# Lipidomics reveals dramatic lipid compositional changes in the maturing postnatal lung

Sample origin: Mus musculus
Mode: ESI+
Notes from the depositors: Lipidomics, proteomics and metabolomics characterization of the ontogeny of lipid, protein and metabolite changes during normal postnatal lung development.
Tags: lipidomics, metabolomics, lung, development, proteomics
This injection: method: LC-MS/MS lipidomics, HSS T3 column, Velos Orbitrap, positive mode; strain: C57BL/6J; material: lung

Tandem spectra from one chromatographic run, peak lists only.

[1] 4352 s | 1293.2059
strong (>30%): 1275.1324 1215.1298 1174.3077 1204.2471 887.7163 1249.2729 1182.0341 1039.7393 1276.1447 447.3730 1106.8806 576.8754
medium (5-30%): 1265.6755 1081.9158 669.8096 603.6899

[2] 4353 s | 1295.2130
strong (>30%): 1042.8444 1240.1765 1043.9136 1259.4053 1197.2507 1082.7985 1217.2445 1266.4000 1277.3776
medium (5-30%): 586.2733 1238.6145 1084.9288 1237.0978 1040.9352 961.1414 711.7098 1141.0773 569.6434

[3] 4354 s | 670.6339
strong (>30%): 652.5980 370.4516 653.5582
medium (5-30%): 369.4221 371.3765 612.0396 404.3093 482.4567 308.2222 661.9636 161.1585 595.3178 635.5154 545.5291 396.3333 149.0877 402.2394 395.2250

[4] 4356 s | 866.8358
strong (>30%): 849.7677 593.6334 610.7013 592.6793 551.5880 567.6671 565.6646 848.6761
medium (5-30%): 184.0196 579.5526 807.5894 566.5745 537.5885 591.6205 262.1647 578.7225 806.7642 575.5844

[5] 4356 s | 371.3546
strong (>30%): 244.1133 245.1242 289.2083 259.1758 204.1111 162.1087 234.1401 328.9298 288.1950 261.2697 260.1693 235.1436 258.1398 205.1348 216.1911 136.0220 190.1377 148.0562

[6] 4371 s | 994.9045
strong (>30%): 977.9207 976.8243 649.6844
medium (5-30%): 648.9360 645.6365 721.6954 647.6857 695.7281 738.5779 712.6603 369.4025 959.7753 313.2911 617.5930 979.0292
weak (<5%): 710.6338 627.5489 626.6907

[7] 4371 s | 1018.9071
strong (>30%): 673.7592 1001.9684
medium (5-30%): 1001.3440 719.7042 624.5797 650.8832 735.9067
weak (<5%): 697.7301 651.6411 649.6322 736.8060 311.2270 738.7372 671.5911 761.8182 663.5947 734.6746 984.8785

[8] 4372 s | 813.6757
strong (>30%): 183.9900
medium (5-30%): 795.7952
weak (<5%): 794.9504 184.9903 796.7384 756.9534 741.8540 753.5791 628.6880

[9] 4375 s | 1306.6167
strong (>30%): 369.3600
medium (5-30%): 370.3554 429.1042 1289.4434 904.3900 430.1133 1054.8323 1271.2416 537.8778 1210.1204
weak (<5%): 683.7436 1220.1654 1261.0005 355.1960 1134.4060 966.0804 1236.1678 1121.3610

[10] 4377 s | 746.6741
strong (>30%): 369.2979 605.6043
medium (5-30%): 183.9750 729.6886 728.5385
weak (<5%): 703.4395 364.2392 243.1414 370.1440 571.5261 245.2083 711.6113 189.2410 686.4969 362.4001 734.8291 529.5055

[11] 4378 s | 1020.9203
strong (>30%): 1003.9146
medium (5-30%): 673.7418 1002.8864 671.7147 721.6907 675.6909 674.8903 653.6370
weak (<5%): 651.6619 693.6599 723.8903 960.7584 697.7870 650.6359 645.5422 984.9131 867.6517 986.0986

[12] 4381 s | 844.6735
strong (>30%): 184.0445
medium (5-30%): 827.7030 826.8088 523.5294 547.4888
weak (<5%): 571.4874 599.5144 185.0360 549.5771 577.6068 659.6614 703.6638 809.8052 524.7412 588.6312 627.5576 785.5995 575.4836

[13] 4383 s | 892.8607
strong (>30%): 184.0718
medium (5-30%): 709.6013 146.9810 95.0852 687.6193 262.2469
weak (<5%): 547.4732 106.8606 195.0309 207.9320 179.9789 271.8307 394.6577 91.0535 180.1376 514.6745 744.6707 231.8587

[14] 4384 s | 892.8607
strong (>30%): 619.5465 875.7291 593.6080 833.5760 892.8701 874.7407 577.5826 591.5250 547.5314
medium (5-30%): 834.5977 537.5038 563.6379 647.6810 605.6108 551.6365 857.8658 595.5770 592.6761

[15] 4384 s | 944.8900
strong (>30%): 599.5286 927.8346 623.5361 926.7856
medium (5-30%): 671.6417 313.2782 625.5280 647.6325 909.8159 293.2166 687.7826 311.1838 645.7397 649.5794
weak (<5%): 603.5273 688.6759 591.7377 271.2273

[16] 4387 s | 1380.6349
strong (>30%): 369.3471 370.3267
medium (5-30%): 1364.0017 963.3619 978.2080 782.8757 1335.1611 1364.8168 1287.4841 1321.9943 830.4625
weak (<5%): 325.0165 1288.0929 430.1964 1204.4159 503.1368 1345.1667 1361.4218

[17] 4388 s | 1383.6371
strong (>30%): 369.3728 370.3622
medium (5-30%): 979.4725 980.3137 371.2871 519.0618 775.3934 431.1222 1202.8152 1247.2307 1365.6221
weak (<5%): 1173.6615 611.7141 1022.3032 1155.9465 373.0468 832.7070 1334.3304

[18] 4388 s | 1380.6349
strong (>30%): 369.2573
medium (5-30%): 1362.3624 977.3451 1363.2162 503.1614 1321.3406 355.1999 1320.3065
weak (<5%): 1114.1306 341.0441 577.2759 797.4607 963.2212 740.8920 1247.4937 1099.8185 425.2495 370.0119

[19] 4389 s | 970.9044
strong (>30%): 625.6243 953.8940
medium (5-30%): 952.8718 623.6229 649.5883 697.4850 624.6256 673.7504 671.4894 627.5518 313.2636 935.0079 651.5822 935.8207 339.2871
weak (<5%): 647.7667 617.6975 675.6006

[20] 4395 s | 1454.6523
strong (>30%): 1203.8702 1395.9882 849.9407 1299.8197 1305.4738 1341.1941
medium (5-30%): 503.9525

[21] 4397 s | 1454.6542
strong (>30%): 1436.6576 1412.8224 1398.2654
medium (5-30%): 1376.8337 1418.5996 1409.5974 369.3662 844.4110 1086.4731 734.5984 1198.8577 862.8304 1348.3406 1410.4913 1435.1554 716.9484 1127.1582
weak (<5%): 1396.4323

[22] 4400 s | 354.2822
strong (>30%): 103.0327 175.0424 337.2149
medium (5-30%): 336.3637
weak (<5%): 267.0232 294.2748

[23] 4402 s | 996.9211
strong (>30%): 979.9229 651.6470 979.0513 647.6847
medium (5-30%): 723.7963 619.5845 650.8308 936.6228 649.7082 614.7448 311.3581 952.5645 613.5325 697.6855 339.2242 812.7793 921.8439 652.4161

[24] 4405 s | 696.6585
strong (>30%): 369.2877
medium (5-30%): 678.5295 679.4106 638.4681 640.5223
weak (<5%): 648.4468 660.6294 336.2141 637.5251 577.5046 370.1459 661.5697 597.1401 311.3193 603.4538 547.2941 397.3077 623.4854

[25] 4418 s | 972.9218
strong (>30%): 627.5568 955.8872 625.6194 954.8466
medium (5-30%): 651.7045 699.6234 626.6885 937.7803 649.5087 341.2697 673.7122 675.6916 650.9510 912.6696 624.8925 716.6022 623.5334 313.3144

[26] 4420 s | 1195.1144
strong (>30%): 1178.2334 1177.3000
medium (5-30%): 395.4365 817.7731 1054.0959 493.4107 749.7482
weak (<5%): 613.5610 930.7081 775.8357 849.8829 1070.8950 303.2359 1107.3041 767.5594 571.6061 1163.3212 707.6526

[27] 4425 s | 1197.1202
strong (>30%): 1180.2792 1179.4884
medium (5-30%): 560.5300 837.8809 828.6910 751.8861 1161.3060 799.0555 956.0378 944.5981 538.4382 921.9850 347.2298 1091.3037 1020.8844 1108.0508 552.5511 1056.2292

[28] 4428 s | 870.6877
strong (>30%): 184.0056 853.7887
medium (5-30%): 551.6263 549.5650 597.4979 575.5759 852.9420 523.4278 625.5735 573.5645 599.4943
weak (<5%): 525.5350 685.6648 524.5092 852.1083 614.6284 854.8344 571.5269

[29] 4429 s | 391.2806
strong (>30%): 279.0985 148.9659 113.1009
medium (5-30%): 261.0782 167.0117 373.2451
weak (<5%): 374.3361 278.0676 276.9341 279.9182 355.3588 345.3098 259.0626 251.1753 356.1993 331.2107 289.0776 333.1466

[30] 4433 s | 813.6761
strong (>30%): 183.9831
medium (5-30%): 795.6705
weak (<5%): 796.6116 185.0927 628.5882

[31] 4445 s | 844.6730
strong (>30%): 183.9718
medium (5-30%): 827.7502 826.7079 523.4821 599.5026 185.0809
weak (<5%): 547.5771 571.5833 703.6313 809.7847 549.5751 577.5961 545.5270

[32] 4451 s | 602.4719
strong (>30%): 584.4200
medium (5-30%): 585.4797 156.1416 265.1532 314.2878 528.5846 461.1763 544.4329 473.3426 566.3185 546.6163 264.2014 142.1514 291.1652 541.4582 247.2138 410.4898 497.5921

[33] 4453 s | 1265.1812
strong (>30%): 1248.2195
medium (5-30%): 1247.4673 1249.1821 1092.1631 1010.2185 395.3142 1229.2034 1166.0781 1030.2356 818.8553 478.4534 1054.2229 367.4459 1246.2605 455.4034
weak (<5%): 638.6848 614.6265 695.9610

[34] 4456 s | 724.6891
strong (>30%): 364.2267
medium (5-30%): 361.2448 706.5638
weak (<5%): 707.4974 724.6991 365.2920 583.4860 666.5398 388.3337 484.4786 681.6639

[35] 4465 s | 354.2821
strong (>30%): 103.0466 175.0695 337.2301
medium (5-30%): 336.3712
weak (<5%): 335.3382 294.2610

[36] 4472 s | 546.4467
strong (>30%): 529.4883 447.2919 528.4028
medium (5-30%): 486.3222 156.1201 490.3421 504.9417 487.4133 327.2508 498.6687 488.4544 278.2091 128.1525 500.4510 538.0444
weak (<5%): 527.7221 428.3234 537.3227

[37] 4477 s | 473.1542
strong (>30%): 195.0343 116.9672
medium (5-30%): 237.0813 361.1533 417.2167
weak (<5%): 103.0747 134.9777 305.0927 196.1909 177.0214 441.8929 167.0094 294.2378

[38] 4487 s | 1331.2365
strong (>30%): 1314.3113
medium (5-30%): 1313.4482 599.7025 817.8604 900.7289 523.7772 837.7574 1271.5161 461.4058 1053.7450 1239.9266 1110.0018 886.2139 1117.3287
weak (<5%): 911.7302 483.5049 369.2930 714.5070

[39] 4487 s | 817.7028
strong (>30%): 183.9805
medium (5-30%): 799.8657 185.0541
weak (<5%): 800.8701 758.6976 185.9785 757.6205 676.6061 759.5646 648.6587 520.5038 775.7526 798.7666 677.5159 781.6222

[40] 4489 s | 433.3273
strong (>30%): 275.0771 289.1372 141.0642 127.0335 320.8532 322.9116
medium (5-30%): 293.1340 415.2938 85.0704 416.2938 307.1693 148.9432 210.9632 318.8760 321.9448 373.0615
weak (<5%): 208.9184 389.2666

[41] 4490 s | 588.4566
strong (>30%): 570.5054 142.0945 571.4709
medium (5-30%): 553.4147 552.6660 528.3570 447.4604 562.9958 489.4267 530.3934 494.4028 156.1344 239.2472 483.3554 517.2827 402.4717 313.3002 514.4946

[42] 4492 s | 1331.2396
strong (>30%): 1316.3859
medium (5-30%): 1315.5254 1273.3383 1314.3439 1166.2969 803.4824 1234.3380 326.2975 341.2556 940.0063 449.4175 1036.7452 776.7252 1317.3132 1160.1750 719.8251 965.9794
weak (<5%): 1038.5638

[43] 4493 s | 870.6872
strong (>30%): 184.0324 853.8453
medium (5-30%): 551.5125 597.5642 549.6089 523.5281 852.7760 573.5972
weak (<5%): 575.5575 625.6158 685.7704 599.6158 835.7806 608.3119 571.5918 525.4862 313.3653 502.4007

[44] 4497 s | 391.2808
strong (>30%): 279.0919 148.9313
medium (5-30%): 113.0558 261.0317 166.9642 373.3541 71.0735
weak (<5%): 374.2352 375.3969 331.3386 355.3353 333.2957 293.0840 372.7480 334.1191 263.1974 123.0800 349.3242

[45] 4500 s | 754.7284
strong (>30%): 184.0719
medium (5-30%): 146.9806 549.4855
weak (<5%): 571.4604 390.3049 332.7495 109.1004 100.1110 407.0682 644.9860 93.9954 473.9437 562.4794 420.7000 121.0998 163.1667

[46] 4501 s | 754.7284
strong (>30%): 613.6469 695.4908 736.6211
medium (5-30%): 737.6333 183.9766 364.2804 694.3547 696.4784 393.3484 390.3452 365.3259 392.2338 481.4378 571.4995 509.5068 394.3933 612.4329 366.1756

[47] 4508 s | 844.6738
strong (>30%): 184.0156
medium (5-30%): 185.0509 828.7418 827.7821
weak (<5%): 523.4651 600.6968 660.6298 827.0688 571.6322 801.6667 574.6531 548.5576 524.4911 786.7936 785.6743 741.6599 550.6422 799.8401

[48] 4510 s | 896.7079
strong (>30%): 551.5251 879.7889 623.5153
medium (5-30%): 575.5498 184.0264 577.5261 599.5131 311.2249 878.7334 601.6013 861.7858
weak (<5%): 597.5089 549.5276 293.2154 313.2833 625.6508 552.5244 880.7474

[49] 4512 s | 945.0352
strong (>30%): 927.9307 599.5367 926.8712 623.6710 885.7585 671.6434
medium (5-30%): 625.5934 647.5804 645.6879 936.1282 910.0134 929.0084 643.5720 291.2259 887.8007 869.9138 399.3072 632.7714

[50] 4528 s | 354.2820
strong (>30%): 103.0342 175.0456 337.1790
medium (5-30%): 336.3380
weak (<5%): 266.9466 294.1594

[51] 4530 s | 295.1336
strong (>30%): 277.1568 237.0620 235.1773
medium (5-30%): 238.2211 278.2337 223.1434 252.2934 222.2185 253.1684 236.1153 259.2556 249.1783 139.1694 123.0876 220.1006 221.2016 239.1840 179.1379

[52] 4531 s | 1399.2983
strong (>30%): 1383.1920
medium (5-30%): 1227.1677 893.1714 1148.2281 1343.7395 886.8312 327.3962 648.7525 829.8162 1090.9755 1384.0753
weak (<5%): 396.3129 1261.1759 749.8281 339.3454 968.9856 960.9084 959.1545

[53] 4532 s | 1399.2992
strong (>30%): 1382.3239
medium (5-30%): 557.5933 545.5539 1158.0667 831.9305 347.3256 325.3676 1022.1603 1381.4397 625.6013 761.7671 1284.5879 1145.8981 954.0638 1258.1202 735.7775 1094.1307 481.4306

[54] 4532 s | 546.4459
strong (>30%): 447.3351 529.3500 528.4514
medium (5-30%): 155.9301 527.6474
weak (<5%): 470.2651 537.5634 487.1090 488.2986 502.2394 157.1479 362.3583 484.2515 364.1467 142.0336 493.3305 517.9797 310.3048

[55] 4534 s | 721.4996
strong (>30%): 184.0414 703.6708
medium (5-30%): 537.6095 661.5079 663.3588 184.9118 465.4200 552.7181 647.2191 677.7654 712.4901 685.6932 267.0341 704.6147 664.5697 571.4788 386.2292 698.8438

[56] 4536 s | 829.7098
strong (>30%): 183.9904
medium (5-30%): 811.8215 770.5676 688.7379
weak (<5%): 771.6904 769.8335 699.7423 563.4175 646.6918 185.0604 573.6086 811.1863 767.9457 299.1357 727.6027 717.7985 484.7418 772.6655

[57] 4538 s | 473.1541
strong (>30%): 195.0346 237.0813
medium (5-30%): 116.9673 417.2154 361.1544 103.0750
weak (<5%): 100.1117 134.9783 123.0798 167.1528 411.7118 210.0175 291.9471 399.4394 435.3690 231.8319 252.2038 108.8669

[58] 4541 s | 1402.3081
strong (>30%): 1385.2905 1384.5007
medium (5-30%): 1342.1583 1289.4274 367.4226 1258.2550 1386.4978 755.6510 1107.2206 1330.5864 1086.4879 739.7106 1279.5032 956.0159 797.6328 1156.8737 1217.2557 669.3760

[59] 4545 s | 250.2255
strong (>30%): 138.0579 193.1992 178.0742 179.1546 190.0610
medium (5-30%): 140.1606 153.1889 233.1917 232.1000
weak (<5%): 192.1378 152.0964 138.9933 191.0971 166.0405 208.0607 194.2227 207.1633 147.0473

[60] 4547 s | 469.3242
strong (>30%): 451.3636 452.4433
medium (5-30%): 329.2403 409.3478 123.1095 411.3069 410.2629 395.3492 171.0761 426.2991 460.3893 287.2289 434.3787
weak (<5%): 340.2517 337.2993 330.1700 217.2183 213.1131

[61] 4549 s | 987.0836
strong (>30%): 970.0583
medium (5-30%): 968.8770 927.7520 685.5642 818.3981 671.3260 629.7145 516.3966 699.3708 842.0142 669.6195 874.9945 399.2598 704.7754 635.7124 686.6893 744.7979 843.9282

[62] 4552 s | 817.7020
strong (>30%): 183.9752
medium (5-30%): 799.7062 184.9198
weak (<5%): 186.0348 800.7247 775.5811 677.5939 801.6863 676.6694 759.7073 757.8257 663.4395 781.7350 758.7365 496.4704

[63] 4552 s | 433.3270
strong (>30%): 98.9836 149.0222
medium (5-30%): 210.9484 208.9514 320.9164
weak (<5%): 212.9459 322.9130 100.1114 167.0325 154.9539 166.0595 262.1901 303.7859 197.1929 190.1924 276.2954 277.9668

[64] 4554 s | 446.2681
strong (>30%): 430.1664 428.3784 429.3559
medium (5-30%): 386.2860 411.2740 404.3266 142.1557 295.1396 308.1722
weak (<5%): 334.2166 402.4524 387.3532 400.3071 137.0689 252.2917 329.2634 350.1595 383.1772

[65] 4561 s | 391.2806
strong (>30%): 279.1200 148.9801 113.0671
medium (5-30%): 261.0947 166.9916 373.3566
weak (<5%): 331.2339 374.2917 275.1665 333.2133 259.8584 248.2211 191.2060 355.3904 277.2452

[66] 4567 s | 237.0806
strong (>30%): 196.0378 116.9672 195.0343
medium (5-30%): 117.9705 178.1225
weak (<5%): 134.9774 113.0355 201.9262

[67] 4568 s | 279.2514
strong (>30%): 164.1422 279.2544 124.1113 236.2105 207.1841 222.1952 138.1268 150.1267 139.1221
medium (5-30%): 262.2263 153.1375 179.1528 98.0959 178.1580 165.1375 110.0959 196.1792 149.0225

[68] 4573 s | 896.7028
strong (>30%): 551.4246 879.7357 623.5220 575.5112
medium (5-30%): 183.9523 599.5026 878.7679 577.4964 597.5187 549.5854 311.1603 861.8690
weak (<5%): 625.5938 601.5923 293.2070 313.2397 651.6287 595.5326

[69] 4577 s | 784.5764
strong (>30%): 184.0502
medium (5-30%): 725.5459 766.5146 726.5271 643.7106 185.0043 601.5612
weak (<5%): 749.6766 724.6292 186.1210 767.5996 741.4329 504.3103 525.4867 437.2473 421.2845 483.3506 600.6694

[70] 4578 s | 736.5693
strong (>30%): 184.0719
medium (5-30%): 185.0754 186.0761
weak (<5%): 124.9988

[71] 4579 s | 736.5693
strong (>30%): 184.0110
medium (5-30%): 185.0283 185.9808 718.5831 719.5083 439.4432
weak (<5%): 663.4757 701.6708 552.4731 547.6145 700.5654 524.7001 480.3867 678.4758 491.5525 465.4307 702.6205 519.8419

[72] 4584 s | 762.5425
strong (>30%): 663.4591 183.9978
medium (5-30%): 607.5211 744.6989 184.9912 621.4499 662.7720
weak (<5%): 186.0350 745.6960 378.3704 644.6975 478.3468 506.4156 650.4832 704.6405 664.2571 719.5989 491.4814

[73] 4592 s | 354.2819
strong (>30%): 103.0481 175.0019
medium (5-30%): 337.1943 336.1941
weak (<5%): 267.0338

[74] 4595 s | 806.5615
strong (>30%): 183.9888 748.5364
medium (5-30%): 747.5135 788.8198 665.5635 682.6986 789.6461 623.5986 746.5873 788.0627
weak (<5%): 535.7082 683.8302 392.3115 390.4020 647.5922 415.4176 521.4773 690.5070
